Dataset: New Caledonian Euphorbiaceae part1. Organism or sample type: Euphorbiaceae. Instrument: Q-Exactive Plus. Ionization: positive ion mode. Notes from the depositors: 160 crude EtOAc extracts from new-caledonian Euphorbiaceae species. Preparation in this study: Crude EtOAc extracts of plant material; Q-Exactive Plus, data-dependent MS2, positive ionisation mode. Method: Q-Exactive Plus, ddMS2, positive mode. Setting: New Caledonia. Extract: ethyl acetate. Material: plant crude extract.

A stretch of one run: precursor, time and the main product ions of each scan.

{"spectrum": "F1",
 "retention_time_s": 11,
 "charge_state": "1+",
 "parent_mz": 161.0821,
 "m_z": [68.0501, 79.0297, 93.0452, 95.0605, 96.0448, 119.0606, 120.0558, 121.0638, 134.0714, 161.0822],
 "ab": [34, 11, 72, 18, 18, 22, 84, 33, 17, 100]}

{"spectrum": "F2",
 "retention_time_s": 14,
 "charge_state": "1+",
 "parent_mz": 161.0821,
 "m_z": [54.0344, 68.0501, 93.0451, 95.0606, 96.0449, 119.0601, 120.0558, 121.0638, 134.0713, 161.0822],
 "ab": [18, 34, 74, 21, 22, 17, 85, 29, 15, 100]}

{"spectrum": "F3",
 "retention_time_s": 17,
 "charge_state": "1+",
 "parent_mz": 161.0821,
 "m_z": [64.9096, 68.0501, 93.0451, 95.0608, 96.0448, 119.0605, 120.0557, 121.0636, 134.0713, 161.0822],
 "ab": [19, 37, 74, 15, 25, 25, 84, 26, 20, 100]}

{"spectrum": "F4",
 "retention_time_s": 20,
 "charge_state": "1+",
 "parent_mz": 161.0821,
 "m_z": [68.0502, 92.0501, 93.0451, 95.0606, 96.0447, 119.0606, 120.0559, 121.0638, 134.0713, 161.0823],
 "ab": [43, 15, 74, 19, 25, 19, 88, 34, 20, 100]}

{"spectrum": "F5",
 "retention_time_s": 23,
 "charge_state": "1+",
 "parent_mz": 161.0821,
 "m_z": [68.0500, 79.0298, 93.0451, 95.0607, 96.0448, 119.0604, 120.0559, 121.0636, 134.0714, 161.0823],
 "ab": [37, 11, 72, 24, 33, 27, 72, 28, 24, 100]}

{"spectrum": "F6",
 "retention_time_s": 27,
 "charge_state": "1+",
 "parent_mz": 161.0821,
 "m_z": [54.0345, 68.0500, 93.0451, 95.0608, 96.0447, 119.0606, 120.0558, 121.0637, 134.0714, 161.0821],
 "ab": [8, 41, 65, 16, 21, 25, 77, 29, 18, 100]}

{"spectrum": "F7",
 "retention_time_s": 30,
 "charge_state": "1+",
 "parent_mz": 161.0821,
 "m_z": [68.0501, 79.0295, 93.0450, 95.0605, 96.0448, 119.0605, 120.0557, 121.0635, 134.0711, 161.0824],
 "ab": [36, 8, 61, 18, 21, 9, 78, 26, 17, 100]}

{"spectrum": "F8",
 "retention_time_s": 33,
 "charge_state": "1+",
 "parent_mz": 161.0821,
 "m_z": [54.0346, 68.0501, 93.0451, 95.0609, 96.0447, 119.0603, 120.0557, 121.0638, 134.0714, 161.0822],
 "ab": [19, 33, 71, 8, 21, 15, 84, 28, 9, 100]}

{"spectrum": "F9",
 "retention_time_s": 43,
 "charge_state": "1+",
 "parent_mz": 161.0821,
 "m_z": [54.0345, 68.0501, 93.0451, 95.0607, 96.0447, 119.0605, 120.0558, 121.0637, 134.0715, 161.0821],
 "ab": [18, 35, 66, 20, 21, 23, 94, 26, 17, 100]}

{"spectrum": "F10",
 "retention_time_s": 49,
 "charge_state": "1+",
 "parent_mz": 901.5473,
 "m_z": [499.2110, 517.2217, 518.2265, 529.2219, 535.2333, 545.2166, 546.2200, 555.2005, 573.2111, 605.2373],
 "ab": [26, 24, 6, 23, 6, 100, 20, 7, 27, 12]}

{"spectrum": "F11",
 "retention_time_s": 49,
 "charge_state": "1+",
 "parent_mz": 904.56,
 "m_z": [500.2176, 501.2234, 530.2269, 531.2366, 532.2424, 545.2185, 546.2217, 547.2244, 559.2338, 575.2187],
 "ab": [28, 25, 27, 78, 40, 34, 97, 100, 26, 28]}

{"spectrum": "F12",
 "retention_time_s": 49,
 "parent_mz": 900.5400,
 "m_z": [499.2130, 517.2236, 527.2079, 529.2236, 535.2354, 545.2185, 555.2027, 561.2131, 573.2131, 605.2393],
 "ab": [25, 29, 6, 24, 5, 100, 8, 8, 27, 13]}

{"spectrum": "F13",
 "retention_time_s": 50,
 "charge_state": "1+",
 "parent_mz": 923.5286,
 "m_z": [551.2056, 552.2086, 569.2169, 585.2102, 586.2177, 595.1948, 596.1976, 601.2419, 627.2214, 645.2311],
 "ab": [100, 17, 7, 4, 4, 21, 4, 5, 4, 9]}

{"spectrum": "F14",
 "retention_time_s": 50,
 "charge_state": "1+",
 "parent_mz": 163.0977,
 "m_z": [71.9408, 72.9377, 84.9601, 90.9481, 102.9706, 112.9670, 113.9638, 115.9430, 130.9773, 131.9742],
 "ab": [13, 26, 29, 12, 3, 28, 100, 3, 5, 27]}

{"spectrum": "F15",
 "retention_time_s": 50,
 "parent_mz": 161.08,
 "m_z": [70.9424, 71.9300, 72.9377, 78.9311, 88.9528, 111.9686, 113.9640, 116.9720, 119.9572, 129.9790],
 "ab": [25, 12, 17, 13, 11, 100, 25, 17, 40, 26]}

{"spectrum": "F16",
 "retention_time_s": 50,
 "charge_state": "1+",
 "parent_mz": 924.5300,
 "m_z": [551.2058, 552.2087, 553.2104, 569.2153, 586.2167, 595.1950, 596.1990, 601.2460, 645.2363, 646.2336],
 "ab": [100, 54, 6, 7, 7, 17, 12, 5, 6, 6]}

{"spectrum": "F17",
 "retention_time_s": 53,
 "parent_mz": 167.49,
 "m_z": [61.0114, 62.9906, 78.0140, 79.0218, 90.9481, 116.9095, 134.9198, 150.9510, 152.9303, 157.0110],
 "ab": [21, 18, 32, 60, 15, 16, 100, 19, 29, 22]}

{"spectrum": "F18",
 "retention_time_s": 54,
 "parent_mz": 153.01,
 "m_z": [61.0113, 63.0071, 72.9377, 79.0218, 101.0137, 109.0111, 122.9420, 123.0084, 141.0161, 150.9509],
 "ab": [28, 20, 16, 52, 41, 67, 20, 100, 17, 15]}

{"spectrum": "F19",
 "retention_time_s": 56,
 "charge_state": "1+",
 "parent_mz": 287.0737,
 "m_z": [59.9470, 62.0189, 76.9283, 79.0219, 119.0544, 148.9140, 150.9512, 156.0159, 287.0738],
 "ab": [6, 7, 5, 8, 6, 6, 6, 6, 100]}

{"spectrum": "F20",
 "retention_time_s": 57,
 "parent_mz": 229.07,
 "m_z": [61.0113, 81.0340, 109.0288, 127.0389, 132.9584, 150.9509, 168.9616, 180.9435, 216.9271, 229.0682],
 "ab": [70, 4, 4, 13, 5, 100, 32, 4, 4, 36]}

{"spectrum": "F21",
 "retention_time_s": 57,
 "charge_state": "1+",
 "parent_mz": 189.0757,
 "m_z": [61.0291, 69.0341, 70.0373, 79.0216, 83.0494, 87.0444, 129.0546, 144.9473, 146.9738, 147.0650],
 "ab": [3, 100, 3, 4, 3, 45, 12, 5, 7, 9]}

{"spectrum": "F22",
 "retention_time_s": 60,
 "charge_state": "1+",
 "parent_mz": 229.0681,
 "m_z": [61.0113, 64.0722, 64.0758, 120.9402, 132.9581, 146.9012, 150.9510, 168.9616, 173.0598, 229.0687],
 "ab": [66, 15, 38, 4, 6, 5, 100, 33, 4, 27]}

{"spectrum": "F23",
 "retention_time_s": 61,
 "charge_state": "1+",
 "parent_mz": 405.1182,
 "m_z": [64.9884, 85.0288, 123.0442, 239.0699, 253.0495, 255.0650, 257.0812, 267.0650, 279.0650, 305.0803],
 "ab": [9, 11, 15, 18, 15, 21, 9, 100, 12, 8]}

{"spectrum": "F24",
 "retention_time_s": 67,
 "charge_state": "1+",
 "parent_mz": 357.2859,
 "m_z": [96.0810, 114.0915, 131.1178, 209.1647, 227.1751, 244.2017, 322.2486, 339.2753, 340.2589, 357.2858],
 "ab": [17, 91, 31, 24, 100, 54, 11, 13, 33, 48]}

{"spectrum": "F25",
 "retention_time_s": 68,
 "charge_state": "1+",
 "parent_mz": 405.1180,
 "m_z": [85.0287, 103.0393, 123.0441, 197.0594, 239.0703, 253.0494, 255.0648, 267.0650, 279.0646, 291.0646],
 "ab": [8, 10, 16, 9, 19, 18, 16, 100, 13, 8]}

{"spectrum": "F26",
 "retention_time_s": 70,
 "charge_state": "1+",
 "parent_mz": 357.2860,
 "m_z": [96.0812, 114.0915, 131.1178, 209.1645, 227.1751, 244.2016, 322.2490, 339.2761, 340.2589, 357.2857],
 "ab": [11, 98, 27, 26, 100, 55, 12, 13, 37, 50]}

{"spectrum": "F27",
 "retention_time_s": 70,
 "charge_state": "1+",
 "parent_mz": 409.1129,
 "m_z": [93.0339, 107.0493, 121.0286, 123.0440, 147.0440, 185.0597, 197.0594, 215.0698, 225.0544, 251.0696],
 "ab": [50, 100, 38, 39, 32, 49, 80, 31, 92, 26]}

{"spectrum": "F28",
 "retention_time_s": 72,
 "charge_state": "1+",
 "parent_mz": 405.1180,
 "m_z": [85.0290, 103.0393, 123.0441, 239.0696, 253.0490, 255.0652, 257.0808, 267.0649, 268.0681, 279.0653],
 "ab": [8, 10, 20, 18, 16, 23, 12, 100, 9, 11]}

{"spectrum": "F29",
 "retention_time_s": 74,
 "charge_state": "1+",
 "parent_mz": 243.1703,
 "m_z": [64.0330, 85.0653, 113.0600, 114.0916, 115.0949, 131.1179, 140.0467, 208.1330],
 "ab": [3, 38, 27, 100, 4, 14, 2, 4]}

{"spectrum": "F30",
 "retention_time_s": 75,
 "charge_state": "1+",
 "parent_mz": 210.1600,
 "m_z": [84.0561, 84.0812, 110.0715, 112.0760, 126.1026, 127.1060, 152.0817, 154.0973, 166.1337, 210.1600],
 "ab": [1, 2, 1, 2, 12, 1, 21, 3, 2, 100]}

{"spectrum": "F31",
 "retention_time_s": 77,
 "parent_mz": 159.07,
 "m_z": [55.9351, 57.0342, 90.9481, 106.9922, 107.9506, 125.0026, 128.9508, 135.9453, 146.9612, 153.9557],
 "ab": [80, 15, 21, 16, 14, 21, 100, 48, 32, 20]}

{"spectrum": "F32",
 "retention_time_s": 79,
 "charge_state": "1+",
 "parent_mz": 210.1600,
 "m_z": [84.0560, 112.0758, 126.1026, 127.1060, 152.0819, 154.0972, 166.1338, 167.0701, 192.1495, 210.1599],
 "ab": [1, 2, 12, 1, 1, 2, 2, 1, 1, 100]}

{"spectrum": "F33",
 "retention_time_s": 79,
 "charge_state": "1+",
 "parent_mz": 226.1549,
 "m_z": [68.0500, 84.0812, 100.1124, 111.0555, 126.1027, 142.0974, 143.0814, 194.1284, 209.1650, 226.1548],
 "ab": [7, 66, 48, 4, 5, 6, 52, 5, 7, 100]}

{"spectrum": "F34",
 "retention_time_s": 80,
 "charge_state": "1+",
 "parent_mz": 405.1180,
 "m_z": [123.0441, 137.0235, 147.0435, 175.0392, 239.0703, 253.0493, 255.0653, 267.0650, 279.0651, 291.0647],
 "ab": [65, 14, 18, 14, 32, 17, 26, 100, 32, 14]}

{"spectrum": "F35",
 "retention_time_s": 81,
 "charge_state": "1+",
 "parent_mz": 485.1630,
 "m_z": [78.9079, 153.0187, 215.2091, 339.1045, 485.1625],
 "ab": [5, 5, 4, 8, 100]}

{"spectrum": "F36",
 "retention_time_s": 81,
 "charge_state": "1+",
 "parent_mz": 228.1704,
 "m_z": [60.0563, 72.0562, 94.0655, 100.1124, 105.0701, 107.0858, 133.1011, 150.1276, 210.1598, 228.1705],
 "ab": [29, 100, 13, 83, 14, 17, 21, 21, 24, 59]}

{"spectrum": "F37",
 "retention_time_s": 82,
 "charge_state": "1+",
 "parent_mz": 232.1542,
 "m_z": [55.0549, 64.0832, 83.0496, 96.0811, 101.0599, 111.0441, 114.0915, 115.0947, 132.1019, 214.1435],
 "ab": [5, 5, 5, 6, 4, 4, 100, 4, 17, 23]}

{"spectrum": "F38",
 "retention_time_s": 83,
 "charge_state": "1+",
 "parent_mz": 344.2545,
 "m_z": [89.0602, 96.0812, 114.0915, 131.1179, 214.1441, 227.1753, 228.1591, 244.2016, 326.2438, 327.2259],
 "ab": [5, 4, 100, 20, 4, 31, 12, 11, 15, 11]}

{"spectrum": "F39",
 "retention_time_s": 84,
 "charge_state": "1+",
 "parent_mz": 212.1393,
 "m_z": [69.0340, 84.0812, 126.1026, 166.1338, 167.1376, 194.1287, 212.1392],
 "ab": [2, 15, 7, 100, 6, 27, 16]}

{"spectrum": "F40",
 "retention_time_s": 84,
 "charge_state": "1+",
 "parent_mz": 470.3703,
 "m_z": [96.0811, 114.0915, 209.1647, 227.1752, 244.2018, 322.2487, 340.2593, 357.2858, 453.3430, 470.3700],
 "ab": [21, 100, 45, 89, 48, 33, 43, 49, 24, 44]}

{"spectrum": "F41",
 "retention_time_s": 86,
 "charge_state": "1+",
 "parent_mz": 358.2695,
 "m_z": [96.0812, 114.0915, 132.1017, 209.1641, 227.1752, 228.1593, 245.1857, 340.2591, 341.2431, 358.2711],
 "ab": [9, 100, 8, 7, 33, 43, 16, 8, 10, 9]}

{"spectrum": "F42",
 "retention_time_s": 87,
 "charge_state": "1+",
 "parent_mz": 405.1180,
 "m_z": [85.0288, 121.0284, 215.0702, 239.0700, 243.0648, 255.0649, 256.0683, 267.0649, 279.0650, 281.0805],
 "ab": [31, 16, 28, 100, 41, 100, 14, 65, 22, 14]}

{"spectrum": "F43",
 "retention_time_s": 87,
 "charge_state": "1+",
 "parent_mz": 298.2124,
 "m_z": [72.0561, 109.1015, 133.1012, 164.1073, 173.1323, 191.1427, 220.1691, 238.1802, 280.2015, 298.2122],
 "ab": [6, 5, 4, 3, 2, 3, 11, 8, 22, 100]}

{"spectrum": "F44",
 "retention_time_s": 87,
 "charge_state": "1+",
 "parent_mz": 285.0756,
 "m_z": [107.0494, 121.0285, 123.0443, 163.0388, 183.0804, 211.0751, 239.0701, 240.0735, 255.0650, 267.0650],
 "ab": [4, 11, 3, 6, 6, 19, 100, 9, 7, 15]}

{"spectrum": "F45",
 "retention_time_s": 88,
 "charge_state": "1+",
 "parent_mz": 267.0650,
 "m_z": [165.0698, 183.0803, 211.0752, 239.0701, 240.0734, 267.0649],
 "ab": [2, 4, 18, 100, 9, 11]}

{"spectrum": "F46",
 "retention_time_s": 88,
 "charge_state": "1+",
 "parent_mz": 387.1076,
 "m_z": [97.0287, 239.0701, 243.0649, 253.0860, 255.0651, 267.0651, 279.0651, 281.0801, 309.0759, 321.0751],
 "ab": [25, 100, 37, 21, 81, 59, 56, 32, 24, 21]}

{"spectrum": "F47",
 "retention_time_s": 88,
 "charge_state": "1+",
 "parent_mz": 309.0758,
 "m_z": [121.0286, 211.0750, 235.0749, 239.0703, 241.0860, 253.0858, 263.0703, 267.0642, 281.0806, 309.0763],
 "ab": [55, 30, 40, 37, 34, 100, 41, 16, 59, 18]}

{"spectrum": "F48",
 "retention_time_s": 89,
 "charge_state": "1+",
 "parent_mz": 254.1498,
 "m_z": [110.0602, 113.0710, 152.1182, 179.1051, 180.1129, 194.1285, 196.1076, 222.1235, 223.1269, 236.1393],
 "ab": [3, 3, 3, 7, 34, 7, 2, 100, 8, 12]}

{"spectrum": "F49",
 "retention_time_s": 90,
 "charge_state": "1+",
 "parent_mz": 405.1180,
 "m_z": [85.0288, 215.0701, 239.0700, 243.0649, 255.0648, 267.0649, 271.0596, 279.0646, 281.0806, 309.0754],
 "ab": [35, 33, 96, 44, 56, 100, 17, 30, 16, 17]}

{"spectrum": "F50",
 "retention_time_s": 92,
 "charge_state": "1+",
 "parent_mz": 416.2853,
 "m_z": [89.0601, 133.0860, 141.1531, 201.0475, 226.1294, 267.0657, 267.1005, 297.1119, 297.9932],
 "ab": [100, 31, 4, 4, 4, 17, 4, 4, 5]}

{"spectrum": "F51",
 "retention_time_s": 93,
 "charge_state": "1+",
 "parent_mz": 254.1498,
 "m_z": [84.0812, 166.1333, 194.1287, 195.1319, 254.1497],
 "ab": [24, 4, 75, 5, 100]}

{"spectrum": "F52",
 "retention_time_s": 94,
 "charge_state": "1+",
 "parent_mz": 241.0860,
 "m_z": [107.0495, 119.0494, 123.0443, 131.0493, 147.0441, 171.0804, 195.0805, 213.0910, 226.0625, 241.0859],
 "ab": [14, 9, 10, 53, 49, 6, 7, 52, 9, 100]}

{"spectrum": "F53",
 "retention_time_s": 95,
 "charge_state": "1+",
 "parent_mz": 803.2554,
 "m_z": [113.0213, 143.0319, 173.0430, 323.0876, 335.0812, 341.0888, 353.0892, 371.0985, 413.1226, 414.1243],
 "ab": [3, 27, 6, 6, 2, 10, 22, 3, 100, 13]}

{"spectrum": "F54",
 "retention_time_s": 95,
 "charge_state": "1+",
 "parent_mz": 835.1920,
 "m_z": [253.0865, 297.0219, 307.0065, 313.0166, 324.0090, 325.0169, 343.0277, 355.0276, 367.0280, 379.0283],
 "ab": [18, 17, 71, 18, 18, 100, 22, 31, 68, 28]}

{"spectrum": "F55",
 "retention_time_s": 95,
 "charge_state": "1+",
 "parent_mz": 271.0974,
 "m_z": [107.0499, 121.0655, 123.0447, 131.0498, 149.0605, 165.0554, 177.0555, 225.0919, 241.0870, 253.0870],
 "ab": [100, 9, 10, 7, 11, 7, 7, 6, 5, 9]}

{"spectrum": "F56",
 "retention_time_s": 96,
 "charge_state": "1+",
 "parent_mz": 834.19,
 "m_z": [252.0792, 298.0298, 307.0060, 324.0086, 325.0171, 343.0281, 355.0282, 366.0202, 367.0280, 379.0277],
 "ab": [33, 32, 67, 42, 100, 31, 29, 38, 74, 33]}

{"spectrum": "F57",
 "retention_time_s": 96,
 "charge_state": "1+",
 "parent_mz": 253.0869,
 "m_z": [107.0499, 131.0498, 133.0290, 159.0447, 183.0813, 197.0970, 207.0813, 225.0919, 235.0764, 253.0869],
 "ab": [15, 42, 14, 17, 15, 9, 22, 34, 26, 100]}

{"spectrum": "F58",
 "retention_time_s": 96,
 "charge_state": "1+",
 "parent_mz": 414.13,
 "m_z": [113.0217, 143.0323, 144.0346, 173.0428, 341.0617, 414.1252],
 "ab": [11, 100, 6, 13, 10, 26]}

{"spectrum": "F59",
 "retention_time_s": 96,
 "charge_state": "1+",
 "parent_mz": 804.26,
 "m_z": [143.0319, 145.0086, 173.0434, 323.0864, 335.0787, 341.0889, 353.0898, 354.0919, 413.1228, 414.1252],
 "ab": [45, 7, 4, 8, 7, 10, 29, 13, 100, 37]}

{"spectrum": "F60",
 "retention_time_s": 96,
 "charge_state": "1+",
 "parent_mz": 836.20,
 "m_z": [253.0866, 307.0063, 308.0104, 325.0170, 326.0207, 343.0273, 355.0276, 367.0280, 368.0313, 379.0281],
 "ab": [21, 75, 20, 100, 33, 23, 23, 59, 22, 27]}

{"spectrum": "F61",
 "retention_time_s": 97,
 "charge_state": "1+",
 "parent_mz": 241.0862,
 "m_z": [64.0147, 107.0495, 119.0495, 123.0443, 131.0493, 147.0441, 195.0803, 213.0911, 226.0625, 241.0860],
 "ab": [7, 15, 8, 10, 54, 52, 7, 56, 9, 100]}

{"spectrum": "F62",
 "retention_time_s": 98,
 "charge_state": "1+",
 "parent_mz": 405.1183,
 "m_z": [85.0289, 103.0394, 123.0443, 239.0705, 253.0496, 255.0652, 257.0810, 267.0653, 279.0651, 291.0655],
 "ab": [9, 9, 12, 23, 17, 28, 10, 100, 13, 9]}

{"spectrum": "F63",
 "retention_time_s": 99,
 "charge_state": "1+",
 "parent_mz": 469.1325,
 "m_z": [73.0290, 175.0369, 185.0426, 229.0685, 317.0847, 318.0885, 337.0907, 469.1321],
 "ab": [3, 7, 5, 10, 100, 8, 12, 75]}

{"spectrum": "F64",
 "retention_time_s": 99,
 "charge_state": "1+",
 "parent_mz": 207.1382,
 "m_z": [95.0860, 107.0859, 119.0858, 121.1015, 123.0807, 147.1169, 149.0962, 161.1326, 189.1275, 207.1381],
 "ab": [100, 18, 27, 16, 83, 15, 31, 25, 18, 20]}

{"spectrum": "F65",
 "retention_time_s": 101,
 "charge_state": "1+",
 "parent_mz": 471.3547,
 "m_z": [114.0916, 209.1649, 227.1755, 228.1595, 245.1857, 322.2488, 341.2427, 358.2700, 453.3438, 471.3539],
 "ab": [100, 47, 59, 80, 50, 33, 38, 63, 37, 56]}

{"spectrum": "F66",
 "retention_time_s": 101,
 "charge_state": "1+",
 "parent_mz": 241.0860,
 "m_z": [84.9602, 107.0494, 119.0493, 131.0492, 147.0440, 157.0648, 162.9734, 180.9841, 213.0909, 241.0858],
 "ab": [22, 14, 9, 51, 46, 9, 11, 12, 51, 100]}

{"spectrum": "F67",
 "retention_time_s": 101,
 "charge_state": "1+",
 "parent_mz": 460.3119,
 "m_z": [57.9111, 63.9280, 63.9317, 87.0444, 89.0601, 133.0859, 183.1067, 205.0469, 211.9574, 213.2307],
 "ab": [3, 14, 30, 4, 100, 27, 3, 24, 3, 2]}

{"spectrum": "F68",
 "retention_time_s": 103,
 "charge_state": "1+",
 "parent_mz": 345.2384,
 "m_z": [55.0548, 96.0812, 114.0915, 132.1017, 195.1492, 227.1753, 228.1592, 229.1620, 245.1856, 327.2274],
 "ab": [3, 6, 100, 15, 3, 8, 60, 4, 17, 23]}

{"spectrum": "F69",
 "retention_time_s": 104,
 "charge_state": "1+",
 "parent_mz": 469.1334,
 "m_z": [65.9262, 97.0290, 121.0281, 153.0179, 154.0623, 175.0358, 233.2046, 245.0814, 317.0841, 469.1329],
 "ab": [9, 6, 6, 100, 26, 5, 5, 5, 47, 46]}

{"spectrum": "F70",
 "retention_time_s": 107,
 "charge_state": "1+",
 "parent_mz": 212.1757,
 "m_z": [60.0562, 79.0546, 81.0703, 93.0702, 95.0858, 97.0651, 107.0857, 109.1013, 135.1168, 212.1754],
 "ab": [100, 5, 5, 32, 7, 6, 32, 6, 6, 6]}

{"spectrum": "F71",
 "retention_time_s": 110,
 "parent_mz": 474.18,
 "m_z": [107.0493, 131.0490, 263.1076, 277.0843, 279.1010, 291.1011, 305.0803, 307.0957, 319.0958, 333.1122],
 "ab": [17, 10, 15, 30, 51, 100, 12, 29, 22, 18]}

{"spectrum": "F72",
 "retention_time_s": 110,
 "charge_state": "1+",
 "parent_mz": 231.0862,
 "m_z": [55.0549, 69.0341, 70.0374, 83.0860, 87.0445, 111.0807, 129.0546, 157.0857, 175.0960, 189.0760],
 "ab": [2, 100, 3, 14, 32, 6, 36, 2, 2, 2]}

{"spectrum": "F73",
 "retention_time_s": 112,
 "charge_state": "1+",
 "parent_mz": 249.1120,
 "m_z": [129.0699, 131.0855, 159.0804, 161.0960, 171.0802, 187.0753, 189.0909, 204.0780, 231.1013, 249.1120],
 "ab": [21, 35, 77, 23, 18, 57, 30, 34, 21, 100]}

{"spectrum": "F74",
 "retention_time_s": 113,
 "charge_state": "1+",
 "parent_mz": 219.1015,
 "m_z": [129.0698, 131.0856, 141.0697, 157.0647, 159.0804, 169.0645, 174.0675, 189.0909, 201.0909, 219.1015],
 "ab": [14, 29, 16, 21, 31, 13, 48, 100, 41, 42]}

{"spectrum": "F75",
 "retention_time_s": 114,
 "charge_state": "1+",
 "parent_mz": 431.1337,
 "m_z": [85.0287, 103.0392, 107.0494, 121.0286, 135.0437, 147.0441, 175.0389, 255.0648, 269.0804, 281.0807],
 "ab": [19, 12, 100, 71, 14, 11, 11, 19, 12, 10]}

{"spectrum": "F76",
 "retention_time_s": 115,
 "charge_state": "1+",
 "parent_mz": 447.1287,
 "m_z": [85.0288, 103.0392, 123.0441, 239.0701, 253.0500, 255.0652, 267.0652, 279.0643, 291.0660, 333.0750],
 "ab": [40, 37, 37, 21, 21, 23, 100, 9, 13, 8]}

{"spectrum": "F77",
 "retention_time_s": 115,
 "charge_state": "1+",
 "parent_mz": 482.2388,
 "m_z": [133.0647, 149.0597, 151.0749, 153.0183, 165.0906, 167.0701, 177.0545, 193.0858, 194.0893, 211.0963],
 "ab": [7, 6, 5, 7, 7, 12, 10, 100, 7, 82]}

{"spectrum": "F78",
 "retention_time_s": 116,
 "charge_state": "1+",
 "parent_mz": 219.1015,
 "m_z": [129.0699, 131.0855, 141.0698, 157.0647, 159.0804, 174.0675, 189.0909, 190.0943, 201.0909, 219.1014],
 "ab": [18, 31, 17, 20, 29, 52, 100, 28, 40, 36]}

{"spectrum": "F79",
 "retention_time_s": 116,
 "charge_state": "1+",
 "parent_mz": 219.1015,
 "m_z": [129.0699, 131.0855, 141.0698, 157.0648, 159.0804, 174.0674, 175.0753, 189.0909, 201.0908, 219.1015],
 "ab": [15, 31, 18, 20, 33, 50, 15, 100, 43, 41]}

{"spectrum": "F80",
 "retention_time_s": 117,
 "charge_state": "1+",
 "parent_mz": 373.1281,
 "m_z": [55.0185, 57.0342, 73.0289, 85.0288, 97.0287, 115.0391, 239.0700, 241.0855, 253.0856, 265.0857],
 "ab": [18, 27, 32, 23, 14, 17, 100, 51, 63, 23]}

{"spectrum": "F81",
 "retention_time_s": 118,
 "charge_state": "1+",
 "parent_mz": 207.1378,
 "m_z": [95.0858, 107.0857, 119.0856, 121.1012, 123.0805, 147.1167, 149.0959, 161.1322, 189.1272, 207.1378],
 "ab": [100, 23, 28, 21, 95, 18, 45, 27, 23, 30]}

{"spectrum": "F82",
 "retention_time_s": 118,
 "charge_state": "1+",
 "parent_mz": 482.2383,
 "m_z": [63.9166, 114.0914, 133.0648, 149.0597, 167.0700, 177.0545, 193.0858, 194.0898, 211.0963, 243.0836],
 "ab": [12, 7, 6, 5, 11, 8, 100, 6, 78, 14]}

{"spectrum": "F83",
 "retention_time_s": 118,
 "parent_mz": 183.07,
 "m_z": [53.0392, 67.0548, 95.0495, 105.0450, 113.9638, 123.0441, 124.0473, 140.0467, 155.0701, 155.9746],
 "ab": [4, 3, 80, 5, 7, 100, 4, 28, 19, 7]}

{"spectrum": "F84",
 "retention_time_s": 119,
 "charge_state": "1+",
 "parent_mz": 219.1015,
 "m_z": [129.0699, 131.0855, 141.0697, 157.0647, 159.0803, 174.0674, 189.0908, 190.0942, 201.0908, 219.1014],
 "ab": [18, 30, 18, 21, 29, 54, 100, 28, 40, 39]}

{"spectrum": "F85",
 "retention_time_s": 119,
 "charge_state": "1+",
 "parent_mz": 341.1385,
 "m_z": [137.0596, 187.0751, 189.0908, 217.0862, 263.1067, 270.0878, 271.0949, 279.1020, 280.2011, 291.1017],
 "ab": [100, 52, 31, 20, 25, 22, 22, 28, 26, 56]}

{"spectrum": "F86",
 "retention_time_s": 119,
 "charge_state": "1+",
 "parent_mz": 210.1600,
 "m_z": [60.0563, 69.0341, 81.0703, 93.0701, 95.0494, 107.0858, 109.0650, 123.1169, 133.1011, 151.1117],
 "ab": [67, 83, 61, 37, 29, 52, 98, 53, 36, 100]}

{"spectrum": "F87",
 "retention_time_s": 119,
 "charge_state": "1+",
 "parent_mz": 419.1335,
 "m_z": [85.0287, 97.0287, 107.0493, 115.0392, 123.0439, 131.0492, 239.0699, 241.0856, 253.0855, 265.0857],
 "ab": [42, 11, 100, 12, 15, 15, 27, 53, 30, 11]}

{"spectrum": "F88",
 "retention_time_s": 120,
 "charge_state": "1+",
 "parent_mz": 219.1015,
 "m_z": [129.0699, 131.0855, 141.0699, 157.0646, 159.0803, 169.0644, 174.0673, 189.0908, 201.0907, 219.1013],
 "ab": [13, 29, 16, 18, 28, 13, 49, 100, 43, 44]}

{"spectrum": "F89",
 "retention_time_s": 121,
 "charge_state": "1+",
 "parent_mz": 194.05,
 "m_z": [133.0283, 134.0315, 137.0596, 145.0282, 149.0596, 165.0545, 177.0545, 178.0259, 179.0296, 194.0528],
 "ab": [100, 16, 17, 20, 14, 20, 23, 41, 8, 100]}

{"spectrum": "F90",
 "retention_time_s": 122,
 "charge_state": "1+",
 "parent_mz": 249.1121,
 "m_z": [129.0699, 131.0856, 159.0803, 161.0959, 171.0802, 187.0752, 189.0907, 204.0779, 231.1014, 249.1120],
 "ab": [21, 35, 70, 25, 17, 53, 32, 37, 21, 100]}

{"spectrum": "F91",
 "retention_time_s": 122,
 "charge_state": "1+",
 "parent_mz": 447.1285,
 "m_z": [85.0288, 103.0393, 109.0285, 239.0701, 255.0648, 256.0685, 267.0649, 281.0802, 305.0805, 333.0754],
 "ab": [46, 59, 29, 93, 100, 31, 86, 25, 36, 54]}

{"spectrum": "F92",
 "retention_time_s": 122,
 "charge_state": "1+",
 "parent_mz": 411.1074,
 "m_z": [103.0392, 121.0284, 253.0857, 263.0698, 277.0858, 279.0648, 281.0802, 305.0805, 309.0760, 333.0753],
 "ab": [33, 34, 35, 19, 33, 100, 35, 97, 15, 98]}

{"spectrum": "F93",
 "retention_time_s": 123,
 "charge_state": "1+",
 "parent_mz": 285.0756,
 "m_z": [107.0495, 121.0285, 163.0389, 183.0804, 211.0751, 239.0700, 240.0732, 255.0648, 257.0809, 267.0649],
 "ab": [4, 12, 6, 6, 20, 100, 8, 5, 3, 14]}

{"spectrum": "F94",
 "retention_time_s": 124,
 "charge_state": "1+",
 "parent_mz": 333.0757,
 "m_z": [64.0856, 121.0285, 231.0803, 249.0909, 259.0748, 263.0699, 277.0857, 305.0805, 306.0847, 333.0757],
 "ab": [19, 48, 29, 32, 11, 32, 60, 100, 11, 64]}

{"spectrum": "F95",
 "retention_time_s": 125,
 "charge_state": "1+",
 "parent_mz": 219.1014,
 "m_z": [129.0698, 131.0854, 141.0697, 157.0646, 159.0803, 169.0644, 174.0674, 189.0908, 201.0909, 219.1013],
 "ab": [13, 29, 15, 20, 29, 16, 49, 100, 43, 46]}

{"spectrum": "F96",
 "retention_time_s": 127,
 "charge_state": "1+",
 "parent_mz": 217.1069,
 "m_z": [55.0549, 83.0496, 89.0601, 101.0599, 111.0442, 127.0754, 129.0547, 155.0701, 173.0807, 217.1068],
 "ab": [10, 20, 7, 14, 68, 8, 8, 100, 41, 23]}

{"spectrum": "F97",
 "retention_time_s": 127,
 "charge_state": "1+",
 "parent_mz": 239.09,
 "m_z": [64.0394, 150.9673, 211.0749, 229.7632, 239.0889],
 "ab": [13, 1, 1, 1, 100]}

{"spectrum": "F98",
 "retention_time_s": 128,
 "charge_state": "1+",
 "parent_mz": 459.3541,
 "m_z": [60.0563, 114.0915, 227.1754, 228.1586, 245.1861, 267.0662, 297.0751, 340.2583, 341.2439, 342.9774],
 "ab": [7, 100, 5, 35, 7, 7, 44, 4, 19, 4]}

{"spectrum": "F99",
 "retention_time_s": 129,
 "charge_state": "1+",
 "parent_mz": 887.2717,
 "m_z": [63.9175, 155.0309, 185.0416, 215.0517, 323.0876, 353.0883, 455.1304, 456.1345],
 "ab": [18, 21, 75, 6, 22, 2, 100, 11]}

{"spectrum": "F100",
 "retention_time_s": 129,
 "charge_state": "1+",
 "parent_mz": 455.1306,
 "m_z": [114.0912, 155.0307, 175.0183, 185.0417, 186.0447, 215.0539, 241.0856, 323.0894, 367.0746, 455.1289],
 "ab": [13, 31, 4, 100, 22, 4, 13, 6, 5, 18]}

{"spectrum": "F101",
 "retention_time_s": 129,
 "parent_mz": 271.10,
 "m_z": [107.0492, 114.0914, 119.0491, 121.0648, 123.0440, 131.0490, 149.0594, 159.0438, 225.0906, 253.0853],
 "ab": [100, 30, 9, 7, 11, 12, 11, 8, 13, 12]}

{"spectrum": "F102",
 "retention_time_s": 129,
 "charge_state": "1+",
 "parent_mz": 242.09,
 "m_z": [107.0492, 119.0491, 123.0439, 131.0489, 132.0520, 147.0437, 148.0468, 213.0905, 214.0938, 242.0887],
 "ab": [27, 19, 19, 100, 19, 92, 18, 86, 32, 66]}

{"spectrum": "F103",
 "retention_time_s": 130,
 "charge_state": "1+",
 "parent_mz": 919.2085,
 "m_z": [186.9688, 198.9688, 265.0856, 307.0051, 313.0157, 325.0156, 355.0260, 367.0262, 391.0251, 409.0369],
 "ab": [46, 44, 35, 71, 64, 100, 70, 65, 50, 46]}

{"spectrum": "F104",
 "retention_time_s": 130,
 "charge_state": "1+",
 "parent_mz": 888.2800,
 "m_z": [155.0313, 157.0069, 185.0421, 186.0456, 187.0182, 215.0527, 323.0890, 324.0910, 455.1314, 456.1346],
 "ab": [29, 3, 81, 8, 3, 6, 27, 7, 100, 37]}

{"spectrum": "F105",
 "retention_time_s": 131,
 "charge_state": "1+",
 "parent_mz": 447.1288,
 "m_z": [85.0288, 103.0392, 123.0441, 239.0701, 253.0492, 255.0650, 267.0648, 279.0653, 305.0804, 333.0756],
 "ab": [25, 44, 22, 23, 18, 16, 100, 13, 16, 12]}

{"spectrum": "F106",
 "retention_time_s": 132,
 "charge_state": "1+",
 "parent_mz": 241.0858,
 "m_z": [107.0493, 119.0492, 123.0441, 131.0491, 147.0439, 171.0800, 195.0802, 213.0908, 226.0622, 241.0856],
 "ab": [14, 8, 10, 53, 50, 7, 7, 51, 8, 100]}

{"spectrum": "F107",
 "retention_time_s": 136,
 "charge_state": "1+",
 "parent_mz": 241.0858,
 "m_z": [84.9602, 107.0494, 119.0494, 123.0443, 131.0493, 147.0441, 162.9740, 180.9844, 213.0912, 241.0859],
 "ab": [25, 13, 10, 10, 51, 48, 10, 13, 56, 100]}

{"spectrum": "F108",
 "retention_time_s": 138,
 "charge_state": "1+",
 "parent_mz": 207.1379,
 "m_z": [95.0859, 107.0858, 119.0857, 123.0805, 147.1166, 149.0960, 161.1323, 184.9692, 189.1274, 207.1378],
 "ab": [100, 17, 24, 65, 14, 55, 22, 16, 22, 30]}

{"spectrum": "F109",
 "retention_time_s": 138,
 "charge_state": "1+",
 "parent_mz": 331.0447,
 "m_z": [114.0915, 253.0135, 271.0234, 299.0185, 300.0225, 315.0133, 316.0211, 317.0244, 331.0447],
 "ab": [4, 2, 16, 100, 10, 3, 53, 4, 54]}

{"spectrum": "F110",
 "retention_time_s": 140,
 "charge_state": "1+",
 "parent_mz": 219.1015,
 "m_z": [131.0856, 141.0699, 157.0648, 159.0804, 169.0646, 174.0676, 175.0752, 189.0910, 201.0910, 219.1016],
 "ab": [27, 15, 18, 25, 14, 45, 15, 100, 37, 40]}

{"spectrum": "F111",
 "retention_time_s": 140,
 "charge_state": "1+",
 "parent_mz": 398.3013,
 "m_z": [60.0563, 72.0562, 81.0704, 93.0702, 107.0858, 114.0915, 210.1598, 228.1708, 246.1811, 398.3014],
 "ab": [35, 78, 28, 51, 48, 54, 29, 100, 99, 81]}

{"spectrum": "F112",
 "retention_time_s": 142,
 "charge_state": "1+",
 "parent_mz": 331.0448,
 "m_z": [63.9024, 253.0116, 271.0234, 299.0182, 300.0222, 316.0209, 317.0243, 331.0444],
 "ab": [4, 2, 14, 100, 9, 49, 4, 54]}

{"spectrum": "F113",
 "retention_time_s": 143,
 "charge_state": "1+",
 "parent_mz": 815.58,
 "m_z": [64.0646, 661.3517, 815.5814],
 "ab": [6, 1, 100]}

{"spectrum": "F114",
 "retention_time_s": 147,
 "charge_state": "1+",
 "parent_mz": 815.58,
 "m_z": [64.0652, 64.0690, 116.9985, 127.9058, 166.1273, 325.1284, 354.7566, 470.5128, 484.3572, 815.5808],
 "ab": [6, 4, 1, 1, 1, 1, 1, 1, 1, 100]}

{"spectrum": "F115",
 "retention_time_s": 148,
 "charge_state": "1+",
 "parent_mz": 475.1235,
 "m_z": [103.0392, 283.0598, 295.0602, 313.0703, 314.0739, 323.0905, 337.0705, 379.0808, 397.0918, 439.1022],
 "ab": [10, 59, 32, 100, 10, 13, 24, 21, 11, 11]}

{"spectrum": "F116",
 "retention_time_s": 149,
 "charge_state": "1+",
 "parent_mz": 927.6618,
 "m_z": [927.6624],
 "ab": [100]}

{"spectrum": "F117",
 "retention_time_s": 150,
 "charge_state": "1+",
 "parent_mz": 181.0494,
 "m_z": [65.0391, 67.0547, 85.0287, 93.0338, 97.0650, 110.0364, 125.0597, 153.0544, 171.0649, 181.0492],
 "ab": [12, 5, 9, 5, 5, 7, 6, 21, 17, 100]}

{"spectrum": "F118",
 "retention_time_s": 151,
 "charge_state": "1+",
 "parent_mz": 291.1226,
 "m_z": [159.0804, 170.0725, 171.0804, 187.0754, 189.0911, 204.0783, 216.0780, 231.1015, 249.1121, 291.1230],
 "ab": [21, 17, 15, 34, 14, 12, 26, 77, 100, 34]}
